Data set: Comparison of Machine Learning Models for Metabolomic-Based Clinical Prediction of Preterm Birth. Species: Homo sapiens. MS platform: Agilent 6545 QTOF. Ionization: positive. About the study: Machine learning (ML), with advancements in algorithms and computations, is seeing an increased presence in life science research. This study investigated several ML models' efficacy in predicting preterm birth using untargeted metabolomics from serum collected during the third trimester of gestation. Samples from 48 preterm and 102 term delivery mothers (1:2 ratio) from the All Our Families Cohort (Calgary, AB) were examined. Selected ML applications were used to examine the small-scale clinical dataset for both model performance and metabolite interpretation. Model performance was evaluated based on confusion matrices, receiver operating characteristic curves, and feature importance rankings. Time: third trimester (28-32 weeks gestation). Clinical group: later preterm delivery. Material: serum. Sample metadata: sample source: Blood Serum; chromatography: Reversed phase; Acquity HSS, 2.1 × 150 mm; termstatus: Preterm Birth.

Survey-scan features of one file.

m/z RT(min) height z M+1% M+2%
82.014 0.75 8.9e3 1 12 14
100.024 0.75 7.2e3 1 14 14
86.993 0.75 7.0e3 1 14 14
73.532 0.75 5.1e3 - - -
130.086 0.76 6.3e3 1 6 -
147.113 0.77 1.9e4 1 4 -
168.077 0.77 6.9e3 1 6 -
309.165 0.77 4.3e3 1 13 -
175.119 0.80 1.1e4 1 6 -
219.083 0.81 8.9e3 - - -
197.101 0.81 7.1e3 1 8 -
90.976 0.82 1.9e4 - - -
191.077 0.82 6.7e3 1 7 -
226.952 0.82 1.6e5 1 1 1
430.913 0.82 2.4e4 1 4 -
362.926 0.82 2.0e4 1 3 -
158.964 0.82 2.0e4 1 2 -
498.900 0.82 1.3e4 1 4 -
566.888 0.82 1.1e4 1 4 -
634.875 0.82 9.9e3 1 6 -
702.862 0.82 9.7e3 1 5 -
294.938 0.82 8.6e3 - - -
770.849 0.82 7.0e3 1 7 -
838.837 0.82 5.4e3 1 9 -
280.092 0.83 2.6e5 1 5 1
416.066 0.84 4.6e3 - - -
348.079 0.84 4.2e4 1 4 1
537.194 0.84 3.1e4 1 11 2
216.923 0.84 1.8e4 - - -
218.920 0.84 4.3e3 - - -
296.066 0.87 8.7e3 1 9 -
184.094 0.89 5.0e3 - - -
104.107 0.91 3.1e5 1 4 -
227.125 0.92 7.1e3 1 10 -
136.048 0.92 2.8e4 1 3 -
203.053 0.93 2.5e4 - - -
115.036 0.94 4.3e4 1 2 -
166.084 0.94 5.2e3 - - -
118.123 0.95 3.2e4 1 4 -
214.142 0.95 1.6e4 - - -
113.108 0.96 5.3e3 - - -
192.160 0.96 4.5e5 1 7 -
202.181 0.96 4.4e5 1 10 1
174.149 0.96 1.8e4 1 8 -
160.133 0.96 1.7e4 1 6 -
158.154 0.97 7.9e4 1 6 -
229.155 0.98 3.5e4 1 7 -
162.113 0.99 1.7e5 1 4 -
140.068 0.99 1.5e4 - - -
259.113 0.99 5.4e3 - - -
146.118 0.99 5.8e3 - - -
114.066 1.00 1.1e5 1 3 -
138.054 1.00 6.8e3 - - -
258.110 1.01 1.1e5 - - -
118.086 1.01 7.8e4 - - -
132.077 1.01 4.8e4 - - -
144.102 1.02 1.8e4 1 6 -
173.092 1.02 5.5e3 1 7 -
199.112 1.02 5.0e3 1 9 -
215.070 1.03 7.1e3 1 6 9
186.087 1.03 6.1e3 1 8 -
189.074 1.03 1.3e5 1 4 1
130.086 1.03 4.6e3 1 8 -
169.035 1.03 4.4e3 - - -
116.071 1.08 5.2e4 - - -
132.102 1.08 1.6e4 1 5 -
259.025 1.15 5.3e3 - - -
112.028 1.20 4.3e4 - - -
118.122 1.23 7.2e3 1 6 -
177.007 1.23 7.5e3 - - -
86.517 1.23 4.9e3 - - -
189.074 1.24 1.3e5 1 4 1
118.086 1.26 2.6e5 1 4 -
72.081 1.26 2.9e4 1 3 -
192.160 1.26 3.2e5 1 7 -
169.036 1.26 1.2e5 1 4 -
280.138 1.26 3.9e4 1 6 1
130.086 1.26 1.8e4 1 5 -
262.128 1.26 1.5e4 1 8 -
174.149 1.26 1.3e4 1 8 -
173.091 1.26 1.0e4 - - -
186.087 1.26 8.6e3 1 7 -
119.048 1.26 6.1e3 1 8 -
202.181 1.27 5.0e5 1 10 -
158.154 1.27 2.6e5 1 6 -
182.082 1.27 2.0e5 1 5 -
121.051 1.27 1.8e5 1 4 -
150.058 1.27 1.1e5 1 4 4
137.045 1.27 4.7e4 1 4 1
136.075 1.27 4.1e4 1 6 -
177.102 1.27 2.9e4 1 8 -
165.054 1.27 2.6e4 1 8 -
133.031 1.27 2.1e4 1 4 3
130.050 1.27 1.3e4 1 4 -
123.044 1.27 1.2e4 1 7 -
147.043 1.27 4.6e3 1 10 -
113.107 1.27 4.5e3 - - -
229.154 1.28 1.6e4 1 8 -
102.127 1.28 1.3e4 1 5 -
213.123 1.28 1.0e4 1 8 -
215.016 1.28 4.9e3 - - -
220.118 1.28 4.3e3 1 9 -
291.104 1.28 4.3e3 1 12 -
294.154 1.29 1.6e4 1 9 -
276.143 1.29 5.1e3 1 11 -
129.052 1.29 2.0e4 - - -
187.057 1.31 4.7e3 - - -
156.138 1.38 1.8e4 1 8 -
132.102 1.39 5.7e5 1 5 -
86.096 1.39 7.5e4 1 7 -
171.063 1.42 9.1e4 1 3 -
158.963 1.46 6.2e3 - - -
157.047 1.47 1.1e4 - - -
112.028 1.49 1.5e4 - - -
86.517 1.50 6.3e3 - - -
173.078 1.52 1.8e4 1 7 -
154.047 1.52 4.7e3 1 9 -
215.053 1.52 5.0e3 - - -
294.155 1.53 2.2e4 1 9 1
276.143 1.53 7.8e3 1 10 -
132.102 1.57 1.2e6 1 6 -
86.097 1.57 1.4e5 1 5 -
176.066 1.57 4.3e3 1 8 -
261.094 1.61 7.5e3 - - -
212.089 1.63 1.1e4 1 7 -
203.008 1.64 4.3e4 1 3 -
175.048 1.65 5.4e4 1 5 -
245.100 1.67 3.1e4 - - -
229.154 1.69 1.3e4 1 8 -
153.066 1.72 1.6e4 1 6 -
185.079 1.73 5.3e3 1 8 -
177.007 1.73 7.3e3 - - -
172.097 1.75 5.9e3 - - -
228.084 1.75 7.8e3 - - -
215.053 1.76 2.4e4 - - -
168.063 1.76 5.2e3 - - -
113.963 1.78 5.3e3 - - -
149.019 1.79 1.3e4 1 3 -
155.068 1.79 5.9e3 - - -
154.047 1.80 1.3e4 1 5 -
235.048 1.85 6.6e3 1 6 -
203.139 1.86 4.9e3 - - -
173.079 1.86 6.1e5 1 5 -
235.035 1.93 4.5e3 - - -
118.086 1.93 8.5e3 1 5 -
169.048 1.96 1.8e5 1 3 -
140.068 1.96 3.2e4 1 4 -
139.034 1.98 4.7e3 - - -
113.523 1.98 5.0e3 - - -
185.079 1.99 3.4e4 1 5 -
191.029 1.99 2.7e4 - - -
167.031 1.99 1.5e4 1 6 -
189.013 1.99 4.3e3 - - -
289.089 2.01 1.7e4 1 7 -
212.089 2.03 1.6e4 1 6 -
245.099 2.09 2.1e4 1 6 2
100.112 2.09 1.2e4 1 6 -
350.084 2.21 1.6e4 1 11 2
152.070 2.22 1.3e4 - - -
231.084 2.23 5.5e3 1 7 -
161.018 2.23 1.0e4 1 4 -
189.102 2.24 4.4e3 1 11 -
171.063 2.29 6.2e3 - - -
186.113 2.39 9.4e4 1 5 1
245.100 2.44 3.9e4 1 6 -
194.079 2.47 4.0e4 - - -
157.084 2.47 8.5e3 - - -
209.092 2.47 5.2e3 - - -
163.034 2.49 5.0e3 - - -
138.091 2.50 3.8e4 1 5 -
187.094 2.50 1.5e4 1 6 -
323.157 2.54 8.6e3 - - -
131.049 2.56 4.6e3 1 12 -
103.054 2.56 6.0e4 - - -
95.049 2.56 5.9e3 1 7 -
107.049 2.56 4.8e3 - - -
166.087 2.57 1.2e6 1 9 -
120.081 2.57 6.9e5 1 7 -
149.059 2.57 5.1e3 1 10 -
122.058 2.66 3.6e4 1 4 -
100.076 2.67 8.9e4 1 3 -
213.073 2.69 2.9e4 1 6 -
154.084 2.71 2.0e5 1 4 -
132.102 2.71 3.4e4 1 5 -
305.147 2.76 1.0e4 - - -
183.063 2.79 1.4e5 1 4 -
205.044 2.79 9.6e3 - - -
168.063 2.83 6.2e3 1 7 -
202.144 2.86 5.0e3 1 10 -
201.110 2.86 1.1e5 1 5 1
171.063 2.89 4.6e3 - - -
229.070 2.90 7.6e3 1 8 -
201.073 2.90 7.5e3 1 7 -
89.507 2.90 6.8e3 - - -
61.007 2.91 9.4e3 - - -
184.169 2.96 1.4e4 1 9 -
157.084 2.97 1.1e5 1 4 -
217.105 2.97 9.8e5 1 8 1
195.123 2.97 1.6e4 1 7 -
239.139 2.99 2.8e4 1 10 1
228.120 3.01 6.4e3 - - -
211.094 3.02 5.8e3 1 10 -
231.084 3.03 3.9e4 1 5 -
185.042 3.03 2.3e4 1 5 -
187.094 3.03 2.5e4 1 6 -
231.120 3.05 4.4e3 1 8 -
168.064 3.08 5.0e3 1 8 -
171.099 3.09 1.6e4 1 6 -
181.072 3.09 1.4e4 - - -
170.118 3.09 9.4e3 - - -
268.115 3.09 5.3e3 1 14 -
431.225 3.09 9.8e3 1 18 -
185.079 3.09 8.0e3 1 7 -
301.125 3.10 1.4e4 1 10 -
197.078 3.13 1.2e4 1 6 -
201.110 3.14 2.8e5 1 6 1
231.170 3.14 7.4e4 1 8 1
171.063 3.15 5.9e3 1 5 -
157.084 3.16 2.6e5 1 4 -
219.054 3.16 5.1e3 - - -
195.111 3.19 1.9e4 1 7 -
185.042 3.19 1.6e4 1 4 -
227.139 3.19 5.7e3 1 10 -
207.111 3.21 6.8e4 1 6 -
302.196 3.21 1.9e4 1 11 -
376.232 3.21 4.8e3 1 15 -
185.128 3.21 4.6e3 1 11 -
223.057 3.23 6.6e3 1 8 -
174.052 3.25 1.1e4 1 9 -
239.139 3.25 3.7e4 1 9 1
152.070 3.25 2.5e4 1 6 -
215.089 3.25 1.1e4 1 6 -
261.121 3.26 6.4e3 1 11 -
187.094 3.27 1.3e5 1 4 -
169.084 3.27 2.2e4 1 6 -
140.143 3.27 5.3e3 1 11 -
404.214 3.28 4.8e3 1 15 -
332.206 3.29 6.2e3 1 13 -
229.068 3.30 3.7e4 1 6 1
258.169 3.31 4.3e3 1 12 -
211.094 3.32 1.0e4 1 9 -
199.094 3.32 4.6e3 - - -
181.084 3.32 4.8e3 - - -
305.147 3.34 2.0e4 1 9 -
199.058 3.35 5.1e3 - - -
323.157 3.35 5.1e3 1 13 -
127.075 3.36 1.1e4 1 6 -
247.049 3.36 4.8e3 1 8 -
185.079 3.36 4.6e4 1 5 -
207.060 3.36 2.9e4 1 5 -
367.149 3.37 6.0e3 1 15 6
241.104 3.37 5.8e3 1 11 -
224.090 3.38 9.6e4 1 6 -
243.183 3.39 8.6e3 2 28 -
215.089 3.39 6.3e3 1 8 -
197.079 3.39 3.0e4 1 5 -
303.141 3.40 1.3e4 1 10 -
223.108 3.41 1.5e4 - - -
261.131 3.41 7.7e5 1 10 -
239.149 3.41 2.1e4 1 8 -
293.147 3.41 5.0e3 - - -
139.051 3.42 5.0e3 - - -
256.175 3.42 4.8e3 1 9 -
157.084 3.43 3.4e5 1 4 -
181.072 3.44 3.8e4 1 5 -
183.063 3.44 3.0e4 1 5 -
263.136 3.45 2.4e4 1 7 -
297.092 3.46 1.4e4 1 9 -
221.170 3.46 7.1e3 2 23 -
205.098 3.47 7.0e5 1 10 -
275.110 3.47 2.3e5 1 7 1
434.226 3.47 6.0e4 1 14 2
146.060 3.47 2.3e4 1 7 -
144.081 3.47 1.9e4 1 8 -
227.081 3.47 1.2e4 1 8 -
170.060 3.47 6.7e3 - - -
409.187 3.47 4.9e3 1 18 -
188.071 3.47 7.1e5 1 10 -
118.065 3.47 1.7e4 1 7 -
159.091 3.47 1.5e4 1 8 -
132.080 3.47 1.1e4 1 7 -
334.185 3.50 1.5e4 1 11 2
305.157 3.50 1.5e5 1 8 1
416.215 3.50 7.5e4 1 15 -
219.110 3.51 6.3e3 1 9 -
183.100 3.51 6.6e3 1 9 -
372.188 3.52 4.3e3 - - -
231.120 3.53 1.3e4 1 7 -
289.089 3.53 4.3e3 1 9 -
172.134 3.54 1.0e6 1 9 -
154.123 3.54 9.3e4 1 6 -
217.097 3.54 1.3e4 1 8 -
241.104 3.54 6.2e3 1 10 -
95.086 3.54 5.2e3 1 7 -
237.160 3.54 4.6e3 1 14 -
137.096 3.55 4.9e3 1 10 -
506.246 3.55 4.7e3 1 21 -
194.115 3.55 3.2e4 1 7 -
105.526 3.57 1.2e4 - - -
299.080 3.57 8.4e3 1 11 -
175.034 3.58 1.3e5 1 3 -
327.078 3.58 3.0e4 1 7 1
305.097 3.58 2.7e4 1 9 1
150.044 3.58 1.0e4 2 12 -
169.017 3.58 8.9e3 1 6 -
113.060 3.58 8.4e3 1 7 -
261.135 3.58 7.0e3 - - -
153.052 3.58 5.7e3 1 7 -
187.028 3.58 4.7e3 - - -
263.136 3.58 5.8e3 1 10 -
241.155 3.59 8.7e4 1 8 1
227.089 3.59 4.7e4 1 6 -
251.175 3.60 1.2e5 1 10 1
151.032 3.60 2.8e4 1 6 3
300.216 3.60 9.3e3 1 13 -
209.128 3.60 5.6e3 1 10 -
542.294 3.60 5.3e3 - - -
432.209 3.60 4.3e3 1 18 -
201.110 3.62 2.9e4 1 6 -
181.084 3.63 1.0e4 - - -
183.063 3.63 5.9e3 1 7 -
239.088 3.63 4.5e3 1 11 -
199.094 3.63 9.9e3 1 7 -
114.092 3.67 2.1e5 1 4 -
379.194 3.67 1.6e5 1 11 1
136.073 3.67 6.2e4 1 4 -
277.152 3.69 8.4e4 1 9 1
256.190 3.71 1.1e4 1 13 -
195.099 3.71 5.4e3 1 9 -
305.157 3.72 1.3e6 1 12 1
300.201 3.72 5.3e4 1 7 1
283.175 3.72 3.8e4 1 8 1
161.065 3.72 1.6e4 2 11 -
367.127 3.72 6.6e3 1 11 -
321.128 3.72 4.8e3 1 12 -
287.160 3.72 7.1e3 - - -
213.110 3.72 6.3e3 1 10 -
231.120 3.73 1.2e4 1 6 -
141.091 3.73 1.0e5 1 5 -
123.080 3.73 2.3e4 1 6 -
95.086 3.73 1.5e4 1 6 -
101.530 3.73 1.2e4 - - -
225.043 3.73 6.5e3 1 8 -
131.049 3.73 5.8e3 - - -
227.089 3.74 1.4e4 - - -
374.204 3.77 2.4e4 1 13 1
319.137 3.78 3.2e5 1 9 1
261.121 3.78 5.0e4 1 8 -
225.110 3.78 1.0e4 - - -
341.117 3.78 1.0e4 1 8 -
314.181 3.78 8.7e3 1 10 -
233.126 3.79 4.7e3 1 10 -
430.230 3.82 5.9e3 - - -
453.245 3.83 4.0e4 2 39 -
196.040 3.83 4.4e3 - - -
179.068 3.83 1.1e4 1 6 -
545.293 3.83 6.3e3 1 23 -
271.115 3.83 5.5e3 1 12 -
130.159 3.84 5.5e4 1 6 -
211.094 3.85 5.6e4 1 6 -
333.115 3.85 4.9e4 1 8 1
527.283 3.85 4.3e4 1 19 3
239.089 3.85 1.0e4 1 7 -
247.144 3.85 7.1e3 1 18 -
209.079 3.86 1.6e4 1 6 -
275.146 3.86 1.1e4 1 9 -
202.180 3.89 7.7e4 1 8 -
234.111 3.90 2.9e5 1 8 1
212.128 3.90 1.8e4 1 10 -
253.155 3.90 1.2e4 1 11 -
193.047 3.90 8.3e3 1 7 -
201.110 3.93 4.5e4 1 5 -
316.212 3.93 1.8e5 1 12 1
374.204 3.93 6.0e3 1 18 -
125.060 3.94 5.1e3 - - -
122.096 3.94 5.0e3 - - -
225.159 3.94 4.6e3 1 10 -
349.184 3.95 2.5e6 1 17 2
344.228 3.95 2.7e5 1 11 1
327.201 3.95 8.3e4 1 9 1
365.155 3.95 1.6e4 1 9 4
122.060 3.96 3.7e4 1 5 -
239.126 3.96 2.4e4 1 7 -
183.078 3.96 1.8e4 2 14 -
277.152 3.97 1.2e4 1 11 -
261.121 3.99 3.7e4 1 7 -
144.081 3.99 1.1e4 1 8 -
217.097 3.99 2.7e4 1 8 -
223.094 3.99 1.5e4 1 8 -
195.089 4.00 4.6e4 - - -
656.362 4.00 7.4e3 1 29 5
363.163 4.03 4.0e5 1 13 2
358.207 4.03 2.6e4 1 9 1
385.144 4.03 2.1e4 1 10 1
245.135 4.03 1.1e4 1 7 -
239.089 4.03 4.4e3 1 12 -
154.123 4.04 1.6e4 1 8 -
197.079 4.04 1.3e4 1 6 -
275.146 4.05 1.5e4 1 9 -
156.081 4.05 1.2e4 1 16 -
